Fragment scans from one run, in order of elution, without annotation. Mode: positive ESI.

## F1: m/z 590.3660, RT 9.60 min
Mass | height
----- | -----
87.050 | 1500
103.037 | 2203
103.043 | 2184
131.066 | 1283
131.071 | 2397
133.085 | 1545
147.065 | 2046
165.090 | 2224
165.096 | 2087
175.096 | 3069
209.117 | 2091
233.184 | 2037
233.195 | 1493
235.115 | 2046
235.131 | 1298
277.220 | 10000
328.221 | 1500
330.200 | 1886
403.294 | 2136
461.225 | 1936
461.247 | 2109
590.372 | 2505

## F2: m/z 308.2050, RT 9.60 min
Mass | height
----- | -----
69.074 | 3087
79.052 | 2778
97.065 | 2593
105.068 | 2654
133.103 | 3922
150.083 | 2408
184.882 | 2408
186.144 | 3024
193.098 | 2469
193.112 | 10000
208.120 | 3764
221.089 | 2778
233.152 | 3764
235.112 | 2536
235.124 | 7960
235.149 | 5618
247.166 | 3272
248.123 | 2963
263.140 | 2346
277.097 | 3457
292.130 | 8089
308.201 | 2716

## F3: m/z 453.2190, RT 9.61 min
Mass | height
----- | -----
110.036 | 2496
110.041 | 1991
117.968 | 2368
123.041 | 2090
138.064 | 4968
165.130 | 1393
185.085 | 2739
204.974 | 1393
210.086 | 3807
238.121 | 2894
239.119 | 1810
264.246 | 1671
288.279 | 1439
313.286 | 2042
331.168 | 1439
340.162 | 3156
354.206 | 1951
356.303 | 1393
371.168 | 10000
371.180 | 2388
372.172 | 6776
413.136 | 1671

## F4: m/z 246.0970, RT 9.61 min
Mass | height
----- | -----
83.091 | 1752
95.083 | 1128
105.073 | 713
107.079 | 623
107.089 | 1425
110.112 | 1812
119.089 | 2197
124.087 | 10000
139.978 | 802
148.091 | 802
153.046 | 683
169.088 | 920
188.111 | 772
206.197 | 861
230.086 | 683
230.106 | 1393
231.106 | 8816
232.087 | 1188
232.104 | 1336
232.129 | 1128
232.149 | 683
244.106 | 683

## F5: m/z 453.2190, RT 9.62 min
Mass | height
----- | -----
101.061 | 1239
110.034 | 2394
133.106 | 1652
138.065 | 5368
138.078 | 1789
166.099 | 2340
193.161 | 2020
238.117 | 3486
239.121 | 2488
239.136 | 1743
253.074 | 1560
265.141 | 1652
269.059 | 1377
276.248 | 1239
318.290 | 1285
347.309 | 1239
366.206 | 2202
371.157 | 10000
372.181 | 3304
390.308 | 1514
412.241 | 1560
419.228 | 1560

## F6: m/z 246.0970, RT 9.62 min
Mass | height
----- | -----
104.053 | 1189
107.080 | 902
116.055 | 1067
124.083 | 1640
124.095 | 4143
131.094 | 1574
134.040 | 943
146.966 | 1230
162.128 | 1107
164.050 | 1230
185.084 | 1025
202.071 | 1559
203.076 | 1805
216.085 | 4019
217.096 | 1148
218.072 | 943
218.119 | 1107
230.096 | 984
231.103 | 10000
232.111 | 1784
232.124 | 1049
244.119 | 1845

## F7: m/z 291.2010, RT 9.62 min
Mass | height
----- | -----
107.093 | 4712
115.009 | 2759
121.066 | 4941
130.048 | 3218
131.092 | 4368
132.094 | 2988
157.100 | 3333
162.952 | 4368
166.088 | 3447
168.914 | 3909
180.066 | 3103
185.132 | 9194
190.141 | 8623
191.127 | 3562
193.096 | 2759
194.164 | 4597
207.127 | 4597
232.174 | 3103
235.147 | 5059
250.227 | 3794
276.107 | 2874
291.198 | 10000

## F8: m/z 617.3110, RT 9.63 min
Mass | height
----- | -----
103.039 | 3749
165.096 | 4181
171.113 | 2353
193.127 | 3602
209.112 | 2942
219.129 | 2205
277.215 | 6032
279.147 | 2205
321.244 | 2353
374.272 | 2426
406.431 | 2060
417.232 | 3749
431.211 | 3309
463.238 | 2721
478.242 | 3382
510.489 | 10000
556.247 | 1986
563.337 | 1912
569.296 | 2060
571.815 | 2133
582.367 | 2060
594.697 | 3456

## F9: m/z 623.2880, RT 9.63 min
Mass | height
----- | -----
201.095 | 1772
210.082 | 10000
210.092 | 2984
223.108 | 1713
262.107 | 1831
310.215 | 2894
341.171 | 2186
354.255 | 2303
358.147 | 2421
360.184 | 1772
375.229 | 1949
411.181 | 2421
427.228 | 1772
469.211 | 1949
469.232 | 2482
470.993 | 2244
482.273 | 3959
542.050 | 2421
543.291 | 2540
550.138 | 3545
563.421 | 1890
588.303 | 2126

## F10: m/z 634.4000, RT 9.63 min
Mass | height
----- | -----
89.059 | 1533
103.040 | 10000
121.063 | 2535
131.072 | 3144
133.077 | 1608
133.086 | 3971
147.065 | 1308
191.093 | 2813
209.116 | 3347
219.126 | 1439
233.188 | 1308
235.126 | 2741
259.209 | 1732
267.127 | 1636
277.214 | 5601
277.229 | 2944
278.146 | 1247
279.149 | 2340
321.245 | 1902
321.261 | 1288
505.266 | 2147
617.386 | 2638

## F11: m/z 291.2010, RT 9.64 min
Mass | height
----- | -----
105.075 | 8066
123.077 | 2690
139.041 | 3360
163.058 | 2690
171.112 | 2801
173.126 | 2690
183.156 | 4817
190.011 | 3249
190.051 | 2914
191.043 | 3139
206.092 | 3360
208.115 | 3698
209.106 | 10000
216.141 | 2914
217.121 | 3474
221.116 | 2914
222.122 | 2690
231.125 | 4817
246.233 | 6720
248.140 | 5380
256.039 | 4482
261.130 | 7285

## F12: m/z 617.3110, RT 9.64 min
Mass | height
----- | -----
103.039 | 7895
136.083 | 3158
165.096 | 3421
177.094 | 3245
213.196 | 6053
219.135 | 3858
219.982 | 3068
236.121 | 3332
251.156 | 2895
277.220 | 10000
279.132 | 3771
346.206 | 3684
395.157 | 2982
398.243 | 3068
417.365 | 2718
429.198 | 2805
435.217 | 3508
477.254 | 5900
495.118 | 4384
561.236 | 3421
571.235 | 6489
572.380 | 2718

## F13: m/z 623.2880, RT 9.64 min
Mass | height
----- | -----
170.126 | 4169
183.138 | 3335
193.119 | 3438
210.081 | 7915
253.100 | 3021
267.147 | 4169
287.353 | 8023
325.200 | 4896
340.166 | 3438
358.215 | 3752
398.239 | 4273
405.264 | 3958
423.332 | 5000
465.180 | 10000
482.395 | 8962
495.220 | 3438
496.293 | 3646
521.267 | 6250
534.315 | 2813
559.906 | 6773
597.857 | 2917
609.277 | 2917

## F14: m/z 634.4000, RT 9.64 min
Mass | height
----- | -----
87.046 | 4787
103.039 | 6699
131.071 | 4067
133.086 | 10000
147.062 | 4123
165.094 | 2634
175.096 | 6782
191.090 | 6556
209.119 | 2905
219.126 | 3525
233.190 | 2750
235.114 | 2963
235.125 | 4322
277.211 | 9000
277.226 | 4657
278.232 | 3132
279.140 | 3215
321.242 | 4340
373.233 | 2579
505.252 | 4141
505.271 | 4227
551.977 | 2829

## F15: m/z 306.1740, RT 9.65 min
Mass | height
----- | -----
115.008 | 6248
147.122 | 5209
149.093 | 5209
151.926 | 6248
163.151 | 5835
164.122 | 5626
166.092 | 5835
183.063 | 4583
215.068 | 5626
219.122 | 4791
227.187 | 5209
246.145 | 5000
261.171 | 4583
263.090 | 5209
265.116 | 6874
268.203 | 6039
271.148 | 5417
275.089 | 10000
281.859 | 5000
290.103 | 5209
291.138 | 4583
303.174 | 4791

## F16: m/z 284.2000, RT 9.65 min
Mass | height
----- | -----
107.089 | 1430
109.100 | 2243
110.110 | 1481
113.030 | 2282
116.035 | 10000
157.095 | 1841
160.996 | 1722
164.153 | 1722
170.096 | 2523
171.101 | 2643
183.123 | 3122
192.094 | 1481
199.072 | 2322
200.144 | 1763
212.137 | 1441
224.134 | 2082
226.163 | 1841
228.135 | 3122
255.106 | 1602
266.198 | 1522
270.109 | 1682
284.203 | 3861

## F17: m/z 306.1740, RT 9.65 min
Mass | height
----- | -----
109.109 | 10000
110.107 | 4288
121.098 | 5359
152.038 | 4645
157.108 | 4465
161.129 | 4465
163.052 | 6074
166.112 | 4288
167.006 | 4288
205.105 | 4288
207.161 | 5539
218.112 | 5180
221.137 | 4465
222.122 | 4465
245.095 | 8217
246.136 | 7323
258.106 | 5714
259.078 | 4645
264.173 | 4465
265.240 | 4465
277.182 | 8576
290.107 | 4465

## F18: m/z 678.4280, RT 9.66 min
Mass | height
----- | -----
87.044 | 8133
103.041 | 7609
131.068 | 5342
133.088 | 3771
147.067 | 5400
165.098 | 5760
175.094 | 7511
177.114 | 8191
191.090 | 3747
191.137 | 3678
209.123 | 8867
233.203 | 4684
235.122 | 6569
277.213 | 10000
278.240 | 3887
279.144 | 5342
321.243 | 4787
367.201 | 3956
549.310 | 6178
550.303 | 3818
615.314 | 4164
661.406 | 4371

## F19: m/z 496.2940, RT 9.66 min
Mass | height
----- | -----
74.025 | 4511
142.059 | 2746
172.081 | 3137
181.900 | 2746
207.099 | 4120
243.094 | 2943
279.140 | 9217
283.175 | 5097
297.079 | 4608
305.255 | 2843
311.148 | 7845
317.253 | 4020
321.254 | 2746
327.201 | 3237
354.136 | 2746
371.165 | 6965
383.217 | 6965
393.291 | 2943
410.201 | 10000
415.226 | 2746
455.246 | 5199
460.214 | 2746

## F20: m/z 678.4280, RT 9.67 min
Mass | height
----- | -----
87.046 | 4368
89.061 | 3437
89.066 | 3921
94.048 | 4009
103.040 | 8665
104.052 | 3437
133.085 | 8306
141.097 | 4582
147.073 | 4180
191.092 | 4297
191.109 | 5511
221.141 | 6300
235.122 | 6034
277.215 | 5390
277.230 | 10000
285.180 | 4223
411.242 | 6300
502.687 | 3724
526.251 | 3365
549.300 | 3938
618.446 | 4009
661.393 | 3579

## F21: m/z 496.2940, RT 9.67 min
Mass | height
----- | -----
110.031 | 2033
157.100 | 2051
177.099 | 1965
199.099 | 3077
210.089 | 3716
243.019 | 2051
286.164 | 3588
295.191 | 2051
319.168 | 2137
320.231 | 3332
355.192 | 2051
393.299 | 2906
399.143 | 2307
401.251 | 2137
415.213 | 2307
436.784 | 10000
440.750 | 2137
455.075 | 2478
455.241 | 3332
456.243 | 2392
460.374 | 4613
467.727 | 2221

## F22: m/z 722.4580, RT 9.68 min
Mass | height
----- | -----
87.047 | 2107
89.064 | 1584
103.041 | 7436
117.095 | 1435
131.074 | 4256
133.091 | 2953
175.097 | 2323
191.098 | 2434
233.190 | 2780
235.121 | 4460
236.120 | 1924
277.216 | 5038
279.137 | 1475
279.152 | 3573
280.144 | 1344
321.245 | 1636
367.209 | 1649
445.178 | 1985
485.371 | 3450
643.032 | 1832
705.443 | 4185
722.459 | 10000

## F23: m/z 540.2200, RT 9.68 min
Mass | height
----- | -----
53.000 | 4584
236.176 | 5000
247.182 | 4862
263.124 | 9306
265.108 | 5141
301.076 | 5000
333.203 | 6669
342.171 | 4306
360.151 | 7225
386.340 | 5141
425.145 | 10000
427.255 | 9444
460.049 | 5834
480.775 | 5000
481.211 | 5278
498.293 | 4306
498.811 | 5556
522.240 | 4169
523.190 | 5278
540.226 | 5250

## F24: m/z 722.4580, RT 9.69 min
Mass | height
----- | -----
87.046 | 2500
103.037 | 3069
103.045 | 4494
147.065 | 4353
175.103 | 2712
175.111 | 2361
191.093 | 7621
211.130 | 3056
233.197 | 3498
235.117 | 5508
253.154 | 2361
261.148 | 3889
275.248 | 3019
277.219 | 10000
279.146 | 3750
321.245 | 2454
322.258 | 2454
323.181 | 3011
476.291 | 5975
688.935 | 2315
705.434 | 3333
722.450 | 3797

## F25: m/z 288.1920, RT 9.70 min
Mass | height
----- | -----
70.074 | 9785
81.074 | 5533
83.067 | 6168
94.080 | 9150
121.103 | 5318
144.069 | 5108
145.014 | 5743
149.138 | 6168
160.108 | 5318
162.105 | 4892
162.895 | 5108
178.105 | 10000
195.159 | 5318
205.117 | 5108
218.062 | 9150
230.153 | 5958
245.111 | 5108
270.181 | 7659
271.987 | 5533
272.158 | 5318
273.083 | 5533
288.191 | 10000

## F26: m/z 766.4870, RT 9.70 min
Mass | height
----- | -----
90.073 | 540
103.043 | 2312
131.074 | 356
132.074 | 327
133.089 | 782
175.090 | 334
219.126 | 349
235.118 | 623
277.227 | 988
279.138 | 320
289.104 | 384
289.175 | 341
321.239 | 666
367.198 | 299
407.173 | 334
455.246 | 313
638.342 | 412
692.323 | 412
725.372 | 1606
726.374 | 313
749.460 | 562
766.497 | 10000

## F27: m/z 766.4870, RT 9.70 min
Mass | height
----- | -----
103.039 | 5898
131.071 | 4332
133.086 | 5761
191.095 | 5757
233.191 | 3639
235.119 | 3500
235.136 | 5012
277.217 | 3599
277.231 | 3033
289.107 | 4283
290.106 | 4461
321.248 | 3845
367.196 | 2856
405.191 | 9630
406.186 | 6743
407.183 | 7834
480.247 | 2627
638.351 | 2705
725.357 | 10000
726.359 | 6449
749.477 | 8937
750.460 | 3364

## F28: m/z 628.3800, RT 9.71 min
Mass | height
----- | -----
443.214 | 8547
451.018 | 8002
457.074 | 7457
460.163 | 10000
587.012 | 8365
611.320 | 8547

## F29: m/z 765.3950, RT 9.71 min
Mass | height
----- | -----
175.103 | 162
202.132 | 162
279.144 | 146
289.104 | 6416
290.109 | 153
303.118 | 254
303.129 | 174
303.234 | 175
331.111 | 1567
331.124 | 595
332.124 | 204
383.207 | 613
405.186 | 10000
406.191 | 1586
617.249 | 360
669.316 | 302
691.320 | 513
725.354 | 941
725.383 | 940
747.813 | 191
749.472 | 208
765.389 | 517

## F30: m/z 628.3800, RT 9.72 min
Mass | height
----- | -----
144.084 | 10000
212.099 | 8525
380.198 | 7212
429.211 | 6884
451.035 | 7540

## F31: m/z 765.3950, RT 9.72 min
Mass | height
----- | -----
103.037 | 159
119.044 | 142
289.104 | 8193
290.106 | 637
290.119 | 145
303.121 | 486
331.116 | 1832
332.119 | 199
383.202 | 316
383.215 | 261
384.230 | 128
405.188 | 10000
406.193 | 712
417.183 | 155
479.257 | 336
617.254 | 253
669.317 | 145
691.321 | 361
692.338 | 192
725.353 | 653
725.393 | 159
765.389 | 668

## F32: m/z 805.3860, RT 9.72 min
Mass | height
----- | -----
445.171 | 323
453.138 | 310
495.163 | 341
541.229 | 257
569.228 | 203
611.242 | 1147
612.244 | 223
643.300 | 10000
644.306 | 2228
657.321 | 386
685.311 | 4072
686.314 | 1196
759.382 | 153

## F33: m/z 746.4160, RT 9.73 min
Mass | height
----- | -----
132.083 | 166
282.134 | 219
383.206 | 6528
384.206 | 6816
384.224 | 2310
385.212 | 10000
385.237 | 540
386.211 | 3376
386.232 | 546
387.140 | 1371
387.155 | 701
387.206 | 190
387.229 | 186
405.254 | 243
454.202 | 328
459.256 | 166
633.227 | 166
644.339 | 233
657.379 | 176
671.344 | 195
672.300 | 285
672.353 | 176

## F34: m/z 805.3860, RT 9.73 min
Mass | height
----- | -----
445.177 | 378
453.140 | 367
541.235 | 134
569.233 | 459
570.234 | 117
611.239 | 1490
612.245 | 621
625.296 | 154
643.301 | 10000
644.304 | 2646
645.307 | 130
657.322 | 178
685.311 | 4016
686.312 | 1241
759.375 | 177
759.408 | 157
760.402 | 122

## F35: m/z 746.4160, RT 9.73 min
Mass | height
----- | -----
228.052 | 127
383.202 | 4131
383.219 | 844
384.208 | 10000
385.210 | 9883
385.234 | 682
386.209 | 2600
386.228 | 1237
387.132 | 528
387.143 | 906
387.217 | 412
399.181 | 320
414.285 | 149
452.240 | 149
460.251 | 171
460.268 | 123
535.245 | 123
566.269 | 132
645.298 | 132
672.319 | 287
673.342 | 210
746.412 | 518

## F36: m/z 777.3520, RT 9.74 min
Mass | height
----- | -----
361.072 | 400
375.128 | 757
417.140 | 2164
417.171 | 400
418.146 | 705
491.242 | 670
555.121 | 376
555.137 | 678
555.159 | 784
556.149 | 444
629.212 | 10000
630.209 | 3083
630.242 | 417
631.196 | 418
635.308 | 627
661.286 | 1158
676.292 | 548
703.285 | 6138
704.294 | 2429
705.280 | 1158
731.417 | 409
777.358 | 609

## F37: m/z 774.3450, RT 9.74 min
Mass | height
----- | -----
383.219 | 1792
386.142 | 4144
387.153 | 840
414.233 | 655
488.210 | 9616
489.209 | 2124
585.191 | 1285
598.199 | 2512
598.219 | 1417
599.201 | 704
626.200 | 673
627.197 | 775
659.269 | 2809
660.269 | 1384
672.297 | 1537
673.290 | 1433
700.265 | 1647
700.296 | 1270
701.294 | 1108
729.420 | 4410
729.445 | 1130
774.349 | 10000

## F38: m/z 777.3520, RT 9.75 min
Mass | height
----- | -----
133.086 | 2115
210.079 | 1713
311.201 | 983
375.141 | 1058
383.211 | 1965
417.149 | 3103
491.206 | 1763
491.248 | 3198
555.138 | 1814
555.161 | 2040
609.371 | 1234
623.297 | 1411
629.207 | 8315
629.224 | 2549
630.212 | 6523
635.293 | 1033
663.289 | 1184
686.295 | 1108
703.279 | 10000
704.294 | 7505
705.288 | 1108
755.403 | 983

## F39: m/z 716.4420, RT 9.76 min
Mass | height
----- | -----
295.225 | 2843
383.205 | 10000
388.317 | 2801

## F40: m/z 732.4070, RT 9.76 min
Mass | height
----- | -----
233.176 | 1279
337.155 | 1087
357.147 | 927
362.138 | 1567
371.154 | 1859
371.170 | 1938
372.170 | 799
383.202 | 10000
383.219 | 3777
384.211 | 9047
387.222 | 1183
453.136 | 927
464.058 | 1055
501.100 | 927
503.173 | 1151
518.190 | 1247
567.749 | 1055
575.046 | 1087
626.741 | 959
640.358 | 991
678.301 | 1407
717.039 | 2174

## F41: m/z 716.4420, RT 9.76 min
Mass | height
----- | -----
221.155 | 4173
238.102 | 3846
383.203 | 10000
383.221 | 7032
398.210 | 5539

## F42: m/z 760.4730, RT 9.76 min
Mass | height
----- | -----
759.477 | 1279
760.480 | 10000

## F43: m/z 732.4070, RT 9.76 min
Mass | height
----- | -----
205.142 | 4738
247.081 | 5253
272.971 | 3458
284.775 | 4354
297.088 | 4612
320.080 | 3842
370.212 | 5253
371.169 | 4226
372.177 | 9095
383.188 | 7045
383.205 | 5506
384.203 | 10000
384.220 | 7808
387.222 | 9223
420.219 | 3713
487.305 | 4738
541.326 | 4483
616.355 | 3458
686.377 | 4738
691.364 | 3203
716.201 | 5124
730.482 | 3971

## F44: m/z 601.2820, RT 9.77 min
Mass | height
----- | -----
110.032 | 838
110.039 | 1493
131.070 | 513
210.087 | 10000
235.144 | 601
265.050 | 513
309.127 | 1018
309.145 | 1248
311.153 | 725
315.166 | 795
326.157 | 2068
335.181 | 601
371.166 | 583
427.219 | 513
431.250 | 1308
435.091 | 566
456.173 | 530
501.237 | 1114
540.231 | 725
543.311 | 530
545.295 | 1414
549.127 | 548

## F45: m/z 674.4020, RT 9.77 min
Mass | height
----- | -----
107.975 | 4738
141.088 | 4561
157.082 | 4561
177.120 | 6491
228.985 | 10000
239.126 | 8070
283.155 | 6140
362.121 | 4911
366.959 | 6140
412.240 | 6491
423.177 | 4561
430.705 | 4911
434.268 | 7192
457.347 | 5262
493.276 | 5262
520.276 | 6491
533.156 | 5089
536.069 | 4384
561.513 | 5262
583.117 | 5089
590.112 | 5790
609.281 | 4738

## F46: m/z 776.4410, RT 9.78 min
Mass | height
----- | -----
165.095 | 349
181.077 | 418
247.138 | 711
369.138 | 418
412.247 | 390
437.223 | 627
476.394 | 711
496.257 | 418
496.470 | 404
514.347 | 334
515.365 | 808
548.114 | 446
559.273 | 376
651.382 | 529
671.672 | 627
676.681 | 418
703.289 | 446
709.131 | 404
741.067 | 474
757.736 | 376
758.089 | 349
776.438 | 10000

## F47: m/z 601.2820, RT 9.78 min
Mass | height
----- | -----
110.035 | 1873
123.042 | 669
145.091 | 568
210.090 | 10000
211.082 | 1086
235.138 | 501
277.128 | 902
305.257 | 669
309.123 | 754
309.140 | 2155
333.138 | 1137
401.249 | 1203
428.117 | 853
436.734 | 552
454.168 | 719
485.302 | 568
490.307 | 1756
501.242 | 719
503.516 | 552
557.349 | 1271
575.572 | 568
583.312 | 636

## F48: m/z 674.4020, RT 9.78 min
Mass | height
----- | -----
85.099 | 129
102.072 | 138
134.085 | 129
177.118 | 116
192.031 | 620
277.216 | 156
333.127 | 125
372.168 | 129
450.260 | 267
516.170 | 111
529.274 | 116
531.710 | 134
592.947 | 147
595.289 | 116
595.846 | 129
614.839 | 183
616.343 | 210
621.424 | 125
624.769 | 120
634.429 | 125
665.293 | 111
674.411 | 10000

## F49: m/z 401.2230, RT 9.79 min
Mass | height
----- | -----
93.070 | 3289
121.068 | 3037
122.052 | 3542
144.052 | 6958
149.134 | 4934
161.136 | 3289
171.082 | 5566
175.083 | 3037
186.098 | 3416
188.098 | 9995
219.104 | 3674
259.143 | 5820
259.214 | 3289
260.166 | 2910
263.113 | 7212
264.116 | 3796
277.216 | 4302
319.238 | 7212
360.218 | 3164
361.159 | 10000
361.175 | 4934
361.232 | 8604

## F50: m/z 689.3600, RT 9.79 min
Mass | height
----- | -----
179.111 | 3030
253.976 | 2828
257.126 | 2323
267.131 | 2423
281.153 | 10000
287.131 | 2524
370.187 | 2121
371.140 | 2121
433.247 | 3130
468.737 | 2727
479.843 | 2828
513.704 | 2524
560.953 | 2625
561.338 | 2727
570.359 | 2222
600.312 | 2423
610.477 | 2423
627.365 | 3432
634.326 | 3130
651.388 | 2625
671.081 | 2524
673.379 | 2423

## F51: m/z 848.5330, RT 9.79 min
Mass | height
----- | -----
713.218 | 87
728.795 | 68
729.967 | 67
755.319 | 115
831.380 | 56
848.532 | 10000

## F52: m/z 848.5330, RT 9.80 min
Mass | height
----- | -----
273.050 | 56
363.257 | 107
416.864 | 56
456.260 | 63
537.261 | 135
573.223 | 60
590.337 | 70
594.223 | 67
600.289 | 63
647.893 | 74
659.326 | 67
704.517 | 70
706.767 | 79
763.538 | 77
818.379 | 63
827.609 | 67
831.236 | 63
832.477 | 118
834.204 | 60
837.464 | 60
839.875 | 56
848.534 | 10000

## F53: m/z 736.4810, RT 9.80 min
Mass | height
----- | -----
133.084 | 2812
133.092 | 1843
134.088 | 1887
221.138 | 2107
280.167 | 1317
281.303 | 1580
305.170 | 7905
305.181 | 10000
306.172 | 1360
321.240 | 2590
335.192 | 1229
344.185 | 1931
349.202 | 2063
410.357 | 1799
419.288 | 1229
465.309 | 2063
612.347 | 1624
612.972 | 1448
654.873 | 1624
715.034 | 1448
719.409 | 1711
736.474 | 5791

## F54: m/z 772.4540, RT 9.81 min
Mass | height
----- | -----
133.084 | 3553
133.094 | 4210
165.092 | 10000
177.116 | 5131
210.115 | 3816
233.167 | 4869
233.180 | 9081
238.114 | 3816
271.164 | 5657
309.193 | 3816
327.046 | 9343
341.204 | 3816
457.108 | 3422
577.221 | 5131
598.133 | 5000
614.177 | 3684
653.438 | 3947
700.386 | 4606
706.325 | 4343
731.313 | 3947
732.091 | 4869
754.839 | 3816

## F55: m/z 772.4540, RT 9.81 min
Mass | height
----- | -----
121.067 | 1931
133.080 | 3103
165.097 | 3035
175.127 | 1724
315.233 | 4275
353.213 | 1586
403.190 | 2069
413.301 | 1931
443.270 | 1862
473.254 | 5171
489.246 | 2207
497.304 | 1793
558.158 | 1586
565.296 | 2345
633.305 | 1586
671.289 | 2000
691.182 | 1655
692.855 | 2345
755.441 | 3171
757.735 | 1793
760.618 | 1655
772.448 | 10000

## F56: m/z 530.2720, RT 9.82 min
Mass | height
----- | -----
89.058 | 3063
165.090 | 3317
190.132 | 2468
233.191 | 2977
277.097 | 7315
302.085 | 2552
365.152 | 3658
366.163 | 3489
367.155 | 3148
386.221 | 2722
402.257 | 3489
412.261 | 2468
443.302 | 3148
484.306 | 2894
486.261 | 3743
500.301 | 6977
501.821 | 6468
503.294 | 2552
508.269 | 10000
508.288 | 7712
508.775 | 4084
513.347 | 2468

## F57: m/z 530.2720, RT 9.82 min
Mass | height
----- | -----
89.058 | 3616
117.070 | 3152
233.193 | 6211
277.217 | 3801
340.996 | 3245
366.156 | 3987
372.147 | 3059
389.185 | 3059
432.303 | 4543
439.761 | 9917
449.136 | 3152
451.838 | 5098
471.301 | 3708
475.122 | 7231
485.286 | 3152
486.758 | 3523
496.274 | 3894
500.305 | 4634
500.795 | 3987
508.267 | 7734
508.294 | 3643
508.784 | 10000

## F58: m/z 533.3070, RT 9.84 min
Mass | height
----- | -----
96.084 | 2180
128.108 | 1725
147.078 | 1268
174.987 | 1776
191.113 | 1217
199.067 | 2079
205.147 | 1522
211.106 | 1725
221.140 | 1522
239.068 | 1420
239.117 | 2231
247.121 | 1928
264.120 | 1573
319.224 | 2079
326.139 | 1673
378.207 | 1420
384.243 | 1420
387.190 | 1369
417.263 | 1825
473.320 | 1268
493.249 | 2789
533.315 | 10000

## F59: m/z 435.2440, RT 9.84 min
Mass | height
----- | -----
139.080 | 2451
156.046 | 9117
161.139 | 3139
209.068 | 3237
219.178 | 2746
253.140 | 5294
267.169 | 2451
280.151 | 4217
281.135 | 3826
304.219 | 2451
335.203 | 2647
350.115 | 4120
354.227 | 4314
371.298 | 2647
377.235 | 10000
378.235 | 2844
388.287 | 5294
388.303 | 7358
392.293 | 5589
394.189 | 2550
417.274 | 5589
417.316 | 2844

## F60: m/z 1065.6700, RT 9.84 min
Mass | height
----- | -----
210.150 | 5961
267.137 | 5577
275.926 | 4039
375.178 | 4423
449.211 | 3847
468.117 | 4039
634.304 | 4423
635.665 | 5000
675.280 | 3847
690.384 | 4039
706.311 | 4039
807.690 | 4616
833.701 | 5000
843.151 | 5000
916.018 | 4616
916.646 | 3847
930.919 | 3847
983.831 | 4231
983.946 | 5000
985.006 | 9036
1002.969 | 7498
1058.007 | 10000

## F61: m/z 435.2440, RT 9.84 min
Mass | height
----- | -----
137.137 | 9405
151.039 | 5201
165.068 | 5601
215.190 | 6603
216.114 | 5000
223.055 | 6603
226.165 | 6603
239.175 | 7204
242.201 | 9802
254.098 | 7204
257.192 | 5601
261.179 | 4802
266.177 | 5601
276.949 | 6200
279.158 | 7402
293.118 | 10000
307.165 | 5000
317.226 | 7799
335.197 | 8088
353.189 | 6801
377.249 | 6999
417.309 | 5403

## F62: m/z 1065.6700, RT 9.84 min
Mass | height
----- | -----
184.096 | 419
332.192 | 397
354.239 | 442
365.205 | 397
413.118 | 486
455.191 | 618
476.107 | 419
484.185 | 1082
486.402 | 442
538.236 | 442
682.312 | 464
683.187 | 442
689.356 | 419
694.340 | 442
761.200 | 574
911.389 | 419
981.688 | 508
1019.138 | 419
1029.406 | 419
1048.540 | 530
1056.900 | 442
1065.666 | 10000

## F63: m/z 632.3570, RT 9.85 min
Mass | height
----- | -----
146.094 | 1859
158.070 | 1407
177.113 | 1659
195.092 | 1357
200.104 | 3067
222.129 | 3166
251.169 | 1257
267.090 | 1407
293.251 | 1357
304.194 | 1257
355.217 | 1558
359.139 | 1257
378.266 | 1859
396.206 | 1960
523.213 | 1960
573.340 | 1357
586.176 | 1257
589.318 | 10000
590.329 | 2664
596.425 | 3016
612.532 | 2111
626.193 | 1659

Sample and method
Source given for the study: cover crops
Preparation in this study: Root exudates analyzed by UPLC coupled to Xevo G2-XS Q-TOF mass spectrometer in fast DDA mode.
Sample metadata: material: root exudate
Dataset: CoverCrop RootExudates LCMS/MS DDA
Tags: cover crops
